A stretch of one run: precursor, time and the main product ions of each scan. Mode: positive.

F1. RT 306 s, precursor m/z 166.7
msms:
  125.7: 1000
  143.6: 839
  151.1: 372
  148.8: 261
  166.6: 185
  142.7: 174
  164.4: 172
  155.1: 100
  148.0: 88
  150.0: 75
  110.3: 68
  158.0: 46

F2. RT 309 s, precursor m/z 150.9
msms:
  150.9: 1000
  127.7: 942
  132.9: 886
  132.0: 385
  88.9: 365
  109.3: 316
  145.6: 198
  126.9: 162
  122.9: 150
  106.8: 128
  138.9: 102
  44.8: 85
  63.0: 84
  134.0: 80
  62.4: 78
  67.4: 74
  144.2: 71
  105.9: 57
  147.9: 47
  97.0: 38

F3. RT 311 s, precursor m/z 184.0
msms:
  165.0: 1000
  113.9: 971
  166.0: 950
  159.8: 661
  160.8: 384
  140.9: 367
  155.0: 306
  167.2: 304
  138.8: 270
  99.0: 269
  172.3: 222
  156.5: 209
  184.2: 175
  171.5: 157
  86.1: 139
  176.8: 137
  177.9: 126
  112.9: 112
  123.2: 111
  140.2: 110
  141.9: 107
  84.9: 104
  96.9: 94
  169.0: 88
  71.0: 77
  148.9: 74
  153.8: 72
  163.3: 67

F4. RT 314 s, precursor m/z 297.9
msms:
  152.0: 1000
  265.9: 358
  169.1: 311
  137.0: 269
  279.8: 162
  249.1: 144
  280.9: 137
  168.0: 134
  248.3: 88
  124.1: 62
  231.0: 41

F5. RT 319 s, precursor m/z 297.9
msms:
  152.0: 1000
  169.0: 399
  265.8: 303
  137.0: 297
  168.0: 230
  280.1: 157
  249.1: 151
  151.3: 109
  248.2: 107
  281.0: 90
  195.1: 83

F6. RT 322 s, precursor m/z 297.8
msms:
  152.0: 1000
  168.0: 445
  169.1: 380
  265.8: 322
  280.1: 187
  136.8: 175
  248.9: 113
  281.1: 91
  247.9: 75
  297.4: 70
  262.0: 63
  253.0: 54
  264.7: 52
  262.8: 49
  279.0: 40

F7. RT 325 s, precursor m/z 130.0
msms:
  74.1: 1000
  101.4: 487
  112.0: 250
  118.0: 234
  89.4: 206
  57.0: 178
  59.1: 126
  102.0: 89
  99.9: 83
  116.0: 71
  130.3: 65
  83.7: 62
  112.9: 50
  70.7: 44

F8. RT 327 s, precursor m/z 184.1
msms:
  166.1: 1000
  114.2: 723
  165.1: 521
  160.8: 452
  99.1: 364
  171.9: 356
  141.0: 326
  115.8: 308
  159.9: 268
  167.0: 268
  123.1: 215
  140.3: 206
  95.9: 197
  147.8: 148
  86.0: 146
  100.3: 125
  175.4: 117
  124.1: 116
  173.4: 113
  141.6: 99
  178.8: 96
  55.7: 81
  179.8: 79
  178.1: 71
  161.7: 69
  137.2: 68
  96.8: 68
  113.6: 68

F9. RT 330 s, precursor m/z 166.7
msms:
  125.7: 1000
  143.6: 634
  151.1: 381
  148.7: 244
  142.4: 96
  161.5: 88
  166.7: 81
  138.2: 66
  159.2: 56
  152.3: 50
  149.6: 49

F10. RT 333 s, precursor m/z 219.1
msms:
  203.0: 1000
  219.4: 281
  163.7: 240
  121.9: 225
  201.1: 211
  190.8: 189
  145.7: 173
  182.7: 170
  181.5: 91
  175.7: 89
  178.9: 86
  208.6: 84
  204.1: 80
  177.8: 70
  133.3: 68
  195.9: 68
  200.0: 67
  196.7: 64
  148.0: 60
  202.0: 59
  215.6: 58
  173.1: 52
  190.0: 50
  206.2: 48
  176.5: 47
  161.0: 43
  171.9: 40

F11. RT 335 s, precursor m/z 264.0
msms:
  152.1: 1000
  246.9: 174
  264.1: 111
  137.0: 70
  218.0: 65
  208.7: 52
  108.3: 41

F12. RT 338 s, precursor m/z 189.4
msms:
  134.8: 1000
  152.7: 777
  134.2: 183
  172.0: 130
  172.9: 103
  124.7: 92
  179.2: 70
  157.7: 69
  143.9: 62
  175.5: 55
  161.4: 53
  185.7: 42
  160.4: 41

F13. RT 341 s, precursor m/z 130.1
msms:
  74.0: 1000
  56.7: 297
  88.1: 107
  85.2: 94
  59.1: 87
  110.0: 80
  102.0: 64
  110.7: 47
  88.9: 44

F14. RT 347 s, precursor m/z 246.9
msms:
  106.9: 1000
  229.0: 242
  236.6: 164
  106.1: 160
  89.0: 148
  218.4: 121
  140.8: 110
  192.5: 108
  99.0: 106
  217.6: 97
  188.8: 94
  143.0: 77
  237.4: 74
  184.8: 71
  240.7: 65
  246.9: 57
  201.3: 55
  233.6: 50
  213.0: 50
  216.5: 48

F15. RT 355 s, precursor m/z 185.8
msms:
  116.0: 1000
  140.8: 105
  168.5: 103
  98.9: 83
  169.1: 80
  186.0: 68
  161.8: 58
  143.9: 51
  70.9: 48
  115.1: 48

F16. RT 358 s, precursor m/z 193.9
msms:
  135.1: 1000
  151.9: 493
  123.0: 316
  169.6: 235
  58.1: 227
  149.0: 159
  175.1: 158
  122.1: 127
  134.3: 122
  181.4: 122
  152.7: 101
  58.8: 87
  170.7: 76
  124.1: 55
  191.7: 52
  176.3: 49
  165.0: 49
  176.9: 43

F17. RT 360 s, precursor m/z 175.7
msms:
  171.9: 1000
  163.2: 888
  164.0: 618
  86.8: 617
  147.9: 466
  129.9: 404
  172.9: 358
  158.0: 356
  151.8: 326
  159.0: 298
  157.0: 251
  130.9: 233
  147.0: 199
  156.1: 192
  144.5: 184
  70.9: 167
  151.0: 162
  152.9: 139
  175.5: 132
  88.3: 125
  165.5: 106
  135.2: 104
  105.1: 92
  170.1: 83
  94.1: 81
  169.5: 78
  103.9: 69
  116.2: 66

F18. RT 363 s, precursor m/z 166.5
msms:
  125.7: 1000
  143.6: 673
  148.9: 193
  166.8: 150
  142.6: 101
  161.2: 89
  155.1: 73
  151.1: 65
  130.9: 48

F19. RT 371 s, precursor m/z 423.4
msms:
  283.0: 1000
  334.3: 589
  340.1: 390
  367.6: 337
  176.7: 311
  220.5: 279
  272.9: 268
  354.8: 210
  229.0: 209
  386.9: 184
  360.5: 180
  139.5: 178
  132.7: 177
  264.5: 133
  394.3: 132
  365.4: 127
  414.5: 96
  286.7: 82
  379.2: 81
  184.6: 65
  234.3: 52
  307.0: 47
  255.5: 40

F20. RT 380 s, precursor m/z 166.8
msms:
  125.8: 1000
  143.6: 877
  148.9: 165
  142.7: 100
  148.2: 81
  161.5: 66
  151.2: 65
  120.0: 49

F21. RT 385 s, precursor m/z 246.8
msms:
  106.9: 1000
  228.9: 256
  218.6: 221
  246.6: 195
  228.0: 177
  222.7: 164
  204.8: 110
  141.0: 108
  203.0: 108
  235.8: 98
  206.5: 94
  192.1: 92
  200.7: 87
  185.0: 65
  199.9: 56
  192.8: 56
  175.0: 52
  140.4: 49
  70.9: 47
  190.4: 47
  184.4: 45
  199.2: 44
  186.4: 43
  88.6: 41
  217.6: 40

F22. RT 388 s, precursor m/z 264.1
msms:
  152.1: 1000
  246.8: 249
  264.2: 233
  244.9: 54
  235.0: 46
  223.0: 41
  246.0: 41

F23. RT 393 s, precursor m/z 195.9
msms:
  132.9: 1000
  177.0: 605
  153.9: 441
  89.0: 406
  171.7: 388
  179.0: 260
  151.0: 255
  178.2: 245
  195.9: 230
  135.8: 178
  133.8: 170
  172.8: 165
  132.3: 161
  149.4: 143
  192.1: 110
  190.7: 96
  154.6: 93
  193.1: 80
  107.0: 77
  183.5: 76
  124.7: 68
  186.7: 60
  167.2: 59
  131.3: 56
  141.9: 56
  99.9: 53
  171.1: 47
  90.9: 42

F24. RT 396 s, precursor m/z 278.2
msms:
  166.1: 1000
  278.1: 443
  151.0: 73
  165.4: 40

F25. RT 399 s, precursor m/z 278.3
msms:
  166.1: 1000
  278.1: 449
  151.1: 44
  167.1: 41

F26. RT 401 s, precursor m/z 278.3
msms:
  166.1: 1000
  278.2: 363
  151.2: 58
  167.1: 50

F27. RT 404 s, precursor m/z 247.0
msms:
  106.9: 1000
  140.8: 172
  85.0: 159
  88.7: 111
  246.8: 84
  200.9: 70
  234.6: 60
  222.2: 57
  98.7: 52
  218.8: 48
  236.7: 45
  192.9: 44

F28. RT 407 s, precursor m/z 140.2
msms:
  127.6: 1000
  136.5: 427
  121.4: 239
  126.5: 228
  99.0: 215
  72.2: 178
  130.9: 159
  123.3: 153
  83.2: 132
  128.7: 132
  137.1: 122
  113.0: 121
  112.0: 104
  95.1: 102
  135.7: 47
  95.9: 45
  122.3: 45

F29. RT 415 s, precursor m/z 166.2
msms:
  151.1: 1000
  125.6: 517
  149.0: 475
  163.5: 265
  143.2: 241
  143.9: 214
  148.2: 214
  110.1: 136
  136.7: 99
  165.9: 98
  150.0: 89
  154.4: 88
  130.9: 79
  122.8: 78
  96.3: 75
  109.0: 73
  146.8: 62
  132.5: 61
  137.8: 61
  55.0: 49
  107.3: 46

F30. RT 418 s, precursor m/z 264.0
msms:
  152.1: 1000
  264.1: 183
  137.1: 106
  246.8: 49

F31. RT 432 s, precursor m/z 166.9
msms:
  125.7: 1000
  143.6: 638
  151.1: 182
  166.7: 100
  148.8: 72
  161.6: 63
  160.9: 53
  148.0: 51
  130.9: 41

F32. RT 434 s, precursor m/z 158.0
msms:
  106.9: 1000
  124.7: 875
  130.0: 340
  141.0: 291
  147.8: 290
  140.3: 114
  102.0: 112
  106.3: 106
  87.0: 98
  157.8: 78
  147.1: 73
  135.0: 58
  96.9: 50
  114.0: 43
  98.9: 42
  112.2: 42

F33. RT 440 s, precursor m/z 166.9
msms:
  125.8: 1000
  143.6: 977
  166.6: 186
  142.5: 114
  151.2: 75
  161.3: 53
  149.0: 50
  148.2: 45

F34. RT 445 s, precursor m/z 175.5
msms:
  86.9: 1000
  165.7: 744
  162.9: 655
  147.9: 494
  171.9: 492
  147.0: 320
  171.1: 317
  172.5: 312
  131.0: 308
  134.0: 297
  151.9: 288
  163.9: 235
  130.0: 231
  157.0: 216
  157.8: 204
  56.8: 175
  86.0: 168
  141.8: 131
  150.3: 131
  175.8: 118
  143.8: 115
  93.9: 100
  126.5: 86
  88.4: 84
  160.9: 75
  133.2: 74
  155.0: 74
  119.1: 56

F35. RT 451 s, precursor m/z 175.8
msms:
  158.0: 1000
  165.7: 642
  163.3: 580
  171.7: 566
  147.9: 463
  86.9: 290
  130.9: 280
  147.2: 201
  129.8: 163
  169.5: 146
  176.1: 119
  164.3: 112
  128.9: 104
  135.1: 102
  67.4: 88
  158.8: 87
  172.9: 83
  118.9: 81
  120.3: 76
  174.0: 76
  157.0: 68
  151.5: 65
  55.1: 59
  162.0: 53
  88.0: 52
  134.1: 52
  104.8: 47

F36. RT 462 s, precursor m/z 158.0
msms:
  106.9: 1000
  124.8: 964
  147.7: 383
  130.0: 207
  140.5: 141
  128.8: 82
  97.0: 66
  154.1: 60
  127.1: 48
  112.1: 47

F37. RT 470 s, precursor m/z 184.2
msms:
  160.7: 1000
  164.9: 814
  142.9: 533
  163.4: 503
  172.0: 475
  141.0: 344
  159.7: 312
  171.0: 286
  165.9: 261
  154.8: 238
  142.2: 213
  161.8: 191
  143.9: 185
  178.2: 149
  146.6: 139
  137.2: 117
  148.8: 111
  157.5: 107
  169.2: 105
  82.9: 101
  179.8: 101
  101.2: 96
  119.1: 92
  155.8: 73
  181.3: 72
  123.1: 68
  104.9: 58
  58.3: 56

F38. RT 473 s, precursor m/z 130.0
msms:
  73.9: 1000
  56.8: 327
  118.5: 182
  113.2: 130
  112.3: 110
  111.1: 63
  72.0: 60
  87.1: 56
  116.3: 43
  40.9: 43

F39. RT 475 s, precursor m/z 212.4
msms:
  195.0: 1000
  212.2: 593
  194.2: 323
  188.6: 222
  170.0: 178
  176.9: 177
  197.6: 151
  88.4: 138
  196.3: 126
  206.8: 123
  208.6: 112
  119.4: 108
  187.2: 107
  154.7: 100
  94.2: 98
  202.7: 90
  205.9: 88
  171.9: 82
  191.3: 77
  185.8: 76
  81.3: 75
  184.8: 74
  113.0: 73
  157.2: 69
  153.0: 65
  167.3: 61
  170.8: 56
  143.1: 46

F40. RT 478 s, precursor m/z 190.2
msms:
  149.9: 1000
  167.5: 888
  144.9: 366
  172.0: 351
  148.9: 163
  177.3: 162
  178.1: 115
  162.5: 88
  143.8: 76
  186.9: 73
  133.1: 64
  157.6: 59
  134.8: 54
  101.9: 44
  90.9: 42

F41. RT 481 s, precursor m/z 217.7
msms:
  172.1: 1000
  200.9: 830
  198.9: 796
  205.0: 566
  171.0: 559
  183.0: 535
  200.0: 474
  189.0: 458
  194.9: 434
  192.8: 433
  207.8: 407
  175.6: 382
  146.6: 300
  159.2: 211
  193.7: 206
  189.9: 189
  111.6: 179
  157.1: 163
  176.5: 158
  161.4: 135
  180.7: 133
  174.3: 126
  202.8: 117
  166.9: 93
  165.5: 88
  209.8: 86
  205.8: 82
  173.2: 79

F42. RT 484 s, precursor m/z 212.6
msms:
  195.1: 1000
  194.4: 736
  170.8: 273
  94.2: 244
  200.0: 227
  177.1: 213
  189.5: 199
  188.9: 186
  169.0: 142
  196.1: 123
  147.0: 110
  164.5: 94
  119.3: 94
  172.0: 85
  82.9: 82
  166.7: 81
  184.9: 75
  206.6: 73
  202.3: 73
  85.8: 72
  207.5: 68
  183.5: 65
  153.2: 59
  209.2: 57
  205.5: 56
  174.9: 51
  125.3: 49
  110.9: 47

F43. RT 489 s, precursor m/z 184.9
msms:
  161.6: 1000
  143.9: 670
  167.0: 541
  184.8: 534
  140.9: 517
  160.8: 511
  171.8: 485
  178.4: 263
  173.5: 248
  142.9: 221
  157.1: 207
  166.2: 200
  163.4: 149
  100.3: 144
  124.3: 143
  179.4: 133
  177.6: 129
  125.1: 126
  160.0: 126
  156.3: 112
  153.0: 93
  174.6: 80
  170.0: 77
  172.8: 77
  148.9: 75
  85.0: 73
  182.5: 72
  59.2: 70

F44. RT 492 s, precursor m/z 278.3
msms:
  166.1: 1000
  278.2: 460
  167.1: 47

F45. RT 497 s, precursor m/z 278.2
msms:
  166.1: 1000
  278.1: 484

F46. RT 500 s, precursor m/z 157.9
msms:
  106.9: 1000
  124.7: 488
  147.8: 241
  129.9: 123
  141.1: 108
  154.0: 95
  140.1: 82
  105.9: 80
  128.9: 70
  138.8: 61
  123.9: 49
  96.9: 46

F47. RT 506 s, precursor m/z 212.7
msms:
  195.0: 1000
  194.1: 472
  170.8: 374
  189.5: 324
  183.9: 306
  182.6: 263
  167.0: 231
  166.1: 209
  184.5: 173
  157.1: 170
  211.1: 160
  180.9: 159
  114.1: 155
  198.4: 154
  165.1: 152
  196.2: 134
  83.1: 131
  207.6: 115
  95.1: 102
  81.1: 102
  188.1: 100
  71.0: 96
  115.1: 95
  206.0: 85
  94.0: 85
  176.2: 85
  171.8: 76
  84.9: 74

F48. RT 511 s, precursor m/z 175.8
msms:
  158.0: 1000
  172.1: 414
  163.2: 370
  147.8: 352
  87.0: 346
  174.3: 288
  165.7: 269
  164.1: 241
  151.8: 149
  146.3: 125
  149.1: 114
  152.7: 96
  159.0: 93
  156.8: 83
  130.5: 81
  133.8: 79
  176.0: 72
  134.5: 71
  169.7: 71
  117.2: 68
  113.9: 64
  139.7: 63
  165.0: 63
  150.3: 50
  162.4: 46

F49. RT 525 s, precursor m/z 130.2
msms:
  74.1: 1000
  73.5: 205
  57.2: 152
  85.1: 131
  102.7: 82
  125.5: 50

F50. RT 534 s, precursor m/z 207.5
msms:
  123.0: 1000
  122.0: 661
  184.8: 181
  106.2: 138
  149.1: 116
  178.8: 83
  190.2: 67
  207.7: 66
  188.9: 54

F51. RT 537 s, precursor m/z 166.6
msms:
  125.8: 1000
  143.5: 730
  166.7: 311
  125.1: 138
  142.5: 129
  151.1: 109
  161.3: 107
  148.8: 58
  155.0: 51

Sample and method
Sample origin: Lichina pygmaea
MS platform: Ion Trap LC/MS Thermo
Preparation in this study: Total lichen extracts analysed by LC-MS on a Thermo ion trap instrument in positive ionisation mode.
Sample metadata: material: lichen thallus; extract: total extract; method: positive mode, ion trap LC-MS
Study: Lichinaceae extracts positive mode
